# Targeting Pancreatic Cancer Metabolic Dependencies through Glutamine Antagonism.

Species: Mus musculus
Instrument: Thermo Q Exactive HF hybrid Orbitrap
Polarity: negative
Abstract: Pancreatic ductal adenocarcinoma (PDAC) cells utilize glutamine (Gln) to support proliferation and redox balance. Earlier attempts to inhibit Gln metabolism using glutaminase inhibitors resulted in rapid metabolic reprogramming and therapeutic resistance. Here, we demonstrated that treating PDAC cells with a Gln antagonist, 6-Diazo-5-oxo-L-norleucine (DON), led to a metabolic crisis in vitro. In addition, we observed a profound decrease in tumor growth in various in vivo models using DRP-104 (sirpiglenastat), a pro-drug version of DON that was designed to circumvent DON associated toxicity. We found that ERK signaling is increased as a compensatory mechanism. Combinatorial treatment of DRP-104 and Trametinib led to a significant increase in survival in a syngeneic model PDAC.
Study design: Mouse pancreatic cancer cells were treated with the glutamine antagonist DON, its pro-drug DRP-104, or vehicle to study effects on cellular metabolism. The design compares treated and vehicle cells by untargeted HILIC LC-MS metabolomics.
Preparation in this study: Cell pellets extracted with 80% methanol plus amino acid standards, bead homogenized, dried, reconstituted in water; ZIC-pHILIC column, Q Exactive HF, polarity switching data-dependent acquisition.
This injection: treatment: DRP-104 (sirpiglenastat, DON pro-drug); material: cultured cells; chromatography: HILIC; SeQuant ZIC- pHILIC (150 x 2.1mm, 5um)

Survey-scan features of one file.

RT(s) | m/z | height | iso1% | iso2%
159 | 78.011 | 1.0e5 | - | -
159 | 724.526 | 9.6e4 | - | -
159 | 265.253 | 8.6e4 | - | -
159 | 239.066 | 8.1e4 | - | -
159 | 315.392 | 7.2e4 | - | -
159 | 487.238 | 6.4e4 | - | -
159 | 833.607 | 6.2e4 | - | -
159 | 311.222 | 5.9e4 | - | -
159 | 390.239 | 5.2e4 | - | -
159 | 595.287 | 5.1e4 | - | -
159 | 301.274 | 5.0e4 | - | -
159 | 77.980 | 4.5e4 | - | -
159 | 121.826 | 4.1e4 | - | -
159 | 368.280 | 4.1e4 | - | -
159 | 256.121 | 3.8e4 | - | -
159 | 121.824 | 3.8e4 | - | -
159 | 285.206 | 3.4e4 | - | -
160 | 77.976 | 1.9e5 | - | -
160 | 248.079 | 1.3e5 | - | -
160 | 329.305 | 1.2e5 | - | -
160 | 287.258 | 1.1e5 | - | -
160 | 77.987 | 9.1e4 | - | -
160 | 321.242 | 8.6e4 | - | -
160 | 374.374 | 8.1e4 | - | -
160 | 766.519 | 7.5e4 | - | -
160 | 121.864 | 7.5e4 | - | -
160 | 317.296 | 6.9e4 | - | -
160 | 125.898 | 6.7e4 | - | -
160 | 610.369 | 6.5e4 | - | -
160 | 297.170 | 6.0e4 | - | -
160 | 313.237 | 5.9e4 | - | -
160 | 315.390 | 5.9e4 | - | -
160 | 78.002 | 4.9e4 | - | -
160 | 267.159 | 3.8e4 | - | -
160 | 121.859 | 3.8e4 | - | -
160 | 87.223 | 3.7e4 | - | -
162 | 220.146 | 1.5e5 | - | -
162 | 487.409 | 1.5e5 | - | -
162 | 279.196 | 1.5e5 | - | -
162 | 319.154 | 1.1e5 | - | -
162 | 209.154 | 9.9e4 | - | -
162 | 213.185 | 8.8e4 | - | -
162 | 78.010 | 8.7e4 | - | -
162 | 252.072 | 8.2e4 | - | -
162 | 242.220 | 8.0e4 | - | -
162 | 239.128 | 7.7e4 | - | -
162 | 197.154 | 6.6e4 | - | -
162 | 352.129 | 6.3e4 | - | -
162 | 77.978 | 6.1e4 | - | -
162 | 121.860 | 6.0e4 | - | -
162 | 483.271 | 6.0e4 | - | -
162 | 255.087 | 5.5e4 | - | -
162 | 254.348 | 4.4e4 | - | -
162 | 185.081 | 4.4e4 | - | -
164 | 121.852 | 1.9e5 | - | -
164 | 619.287 | 1.6e5 | 41 | -
164 | 227.264 | 1.3e5 | - | -
164 | 804.573 | 1.2e5 | - | -
164 | 295.154 | 1.1e5 | - | -
164 | 185.154 | 8.2e4 | - | -
164 | 844.567 | 7.8e4 | - | -
164 | 620.596 | 5.7e4 | - | -
164 | 307.154 | 5.4e4 | - | -
164 | 380.135 | 4.9e4 | - | -
164 | 223.133 | 4.4e4 | - | -
164 | 487.229 | 4.1e4 | - | -
164 | 510.319 | 3.2e4 | - | -
166 | 295.018 | 1.8e5 | - | -
166 | 568.360 | 1.4e5 | - | -
166 | 293.084 | 1.4e5 | - | -
166 | 570.375 | 7.4e4 | - | -
166 | 239.201 | 7.3e4 | - | -
166 | 585.358 | 6.1e4 | - | -
166 | 243.195 | 5.1e4 | - | -
166 | 502.292 | 5.0e4 | - | -
166 | 321.170 | 4.8e4 | - | -
166 | 225.149 | 4.4e4 | - | -
168 | 215.969 | 1.2e5 | - | -
168 | 437.266 | 7.7e4 | - | -
168 | 583.323 | 7.7e4 | - | -
168 | 187.133 | 5.6e4 | - | -
168 | 616.469 | 5.0e4 | - | -
168 | 152.994 | 4.5e4 | - | -
168 | 540.329 | 4.2e4 | - | -
168 | 780.572 | 3.8e4 | - | -
168 | 201.149 | 3.4e4 | - | -
170 | 157.086 | 1.0e5 | - | -
170 | 270.116 | 9.3e4 | - | -
170 | 622.306 | 8.2e4 | - | -
170 | 487.403 | 5.4e4 | - | -
170 | 91.005 | 5.1e4 | - | -
170 | 93.017 | 5.0e4 | - | -
170 | 461.266 | 4.4e4 | - | -
170 | 714.505 | 3.7e4 | - | -
170 | 873.666 | 3.2e4 | - | -
170 | 625.333 | 2.9e4 | - | -
171 | 121.875 | 1.4e5 | - | -
171 | 750.542 | 1.3e5 | - | -
171 | 500.276 | 1.3e5 | 39 | -
171 | 351.217 | 9.8e4 | - | -
171 | 494.251 | 9.8e4 | - | -
171 | 260.637 | 7.8e4 | - | -
171 | 226.180 | 6.1e4 | - | -
171 | 293.268 | 5.4e4 | - | -
171 | 494.323 | 5.0e4 | - | -
171 | 569.364 | 4.5e4 | - | -
171 | 303.329 | 4.1e4 | - | -
171 | 196.024 | 3.9e4 | - | -
171 | 78.003 | 3.7e4 | - | -
171 | 333.206 | 3.6e4 | - | -
171 | 701.530 | 3.6e4 | - | -
171 | 213.149 | 3.2e4 | - | -
171 | 872.598 | 3.0e4 | - | -
171 | 296.267 | 2.8e4 | - | -
173 | 847.587 | 1.6e5 | - | -
173 | 437.285 | 1.5e5 | - | -
173 | 274.123 | 1.0e5 | - | -
173 | 395.255 | 8.1e4 | - | -
173 | 496.267 | 7.2e4 | - | -
173 | 173.117 | 5.0e4 | - | -
173 | 282.338 | 4.9e4 | - | -
173 | 249.032 | 4.6e4 | - | -
173 | 167.036 | 4.2e4 | - | -
173 | 870.583 | 3.3e4 | - | -
173 | 315.195 | 3.0e4 | - | -
174 | 554.308 | 1.4e5 | 26 | -
174 | 163.112 | 1.1e5 | - | -
174 | 572.290 | 6.9e4 | - | -
174 | 407.219 | 6.9e4 | - | -
174 | 466.328 | 6.3e4 | - | -
174 | 166.092 | 5.0e4 | - | -
174 | 277.108 | 4.0e4 | - | -
174 | 379.232 | 3.0e4 | - | -
175 | 121.876 | 1.1e5 | - | -
175 | 271.962 | 9.1e4 | - | -
175 | 381.203 | 6.0e4 | - | -
175 | 233.154 | 4.4e4 | - | -
175 | 199.133 | 3.8e4 | - | -
175 | 239.632 | 2.9e4 | - | -
175 | 842.552 | 2.8e4 | - | -
175 | 832.568 | 2.8e4 | - | -
175 | 267.196 | 2.6e4 | - | -
177 | 438.298 | 1.6e5 | 30 | -
177 | 173.024 | 1.3e5 | - | -
177 | 315.174 | 4.2e4 | - | -
178 | 78.958 | 5.0e4 | - | -
180 | 450.261 | 6.7e4 | - | -
180 | 270.025 | 2.9e4 | - | -
180 | 214.180 | 2.7e4 | - | -
181 | 528.292 | 7.0e4 | 24 | -
181 | 315.187 | 3.1e4 | - | -
181 | 220.178 | 3.1e4 | - | -
181 | 263.092 | 2.7e4 | - | -
181 | 141.091 | 2.7e4 | - | -
183 | 89.041 | 1.5e5 | - | -
183 | 134.893 | 5.5e4 | - | -
184 | 121.877 | 6.4e4 | - | -
184 | 121.832 | 6.1e4 | - | -
184 | 543.348 | 5.7e4 | - | -
184 | 321.191 | 3.0e4 | - | -
185 | 238.108 | 8.8e4 | - | -
185 | 138.018 | 3.1e4 | - | -
188 | 255.307 | 1.0e5 | 17 | -
188 | 237.112 | 3.7e4 | - | -
188 | 185.117 | 2.7e4 | - | -
189 | 125.899 | 1.7e5 | - | -
190 | 410.146 | 7.0e4 | 22 | -
190 | 166.015 | 5.3e4 | - | -
190 | 77.976 | 5.0e4 | - | -
190 | 91.005 | 4.3e4 | - | -
190 | 94.963 | 3.3e4 | - | -
190 | 195.029 | 3.0e4 | - | -
192 | 171.102 | 9.0e4 | - | -
193 | 165.018 | 3.8e4 | - | -
194 | 369.227 | 5.8e4 | - | -
194 | 255.157 | 5.3e4 | - | -
194 | 121.856 | 4.6e4 | - | -
194 | 283.175 | 4.2e4 | - | -
194 | 145.086 | 3.7e4 | - | -
194 | 228.160 | 3.5e4 | - | -
195 | 397.999 | 5.4e4 | - | -
195 | 121.834 | 3.3e4 | - | -
195 | 120.995 | 2.7e4 | - | -
197 | 142.050 | 1.8e5 | - | -
197 | 181.061 | 7.1e4 | - | -
197 | 263.149 | 6.2e4 | - | -
197 | 207.011 | 5.6e4 | - | -
197 | 182.045 | 4.8e4 | - | -
197 | 165.055 | 4.5e4 | - | -
197 | 310.119 | 4.0e4 | - | -
197 | 461.141 | 3.9e4 | - | -
197 | 167.019 | 3.5e4 | - | -
197 | 183.102 | 3.2e4 | - | -
197 | 189.112 | 2.9e4 | - | -
197 | 244.108 | 2.7e4 | - | -
199 | 155.070 | 1.4e5 | - | -
199 | 143.914 | 1.0e5 | - | -
199 | 134.893 | 6.7e4 | - | -
199 | 99.924 | 5.4e4 | - | -
199 | 199.097 | 5.0e4 | - | -
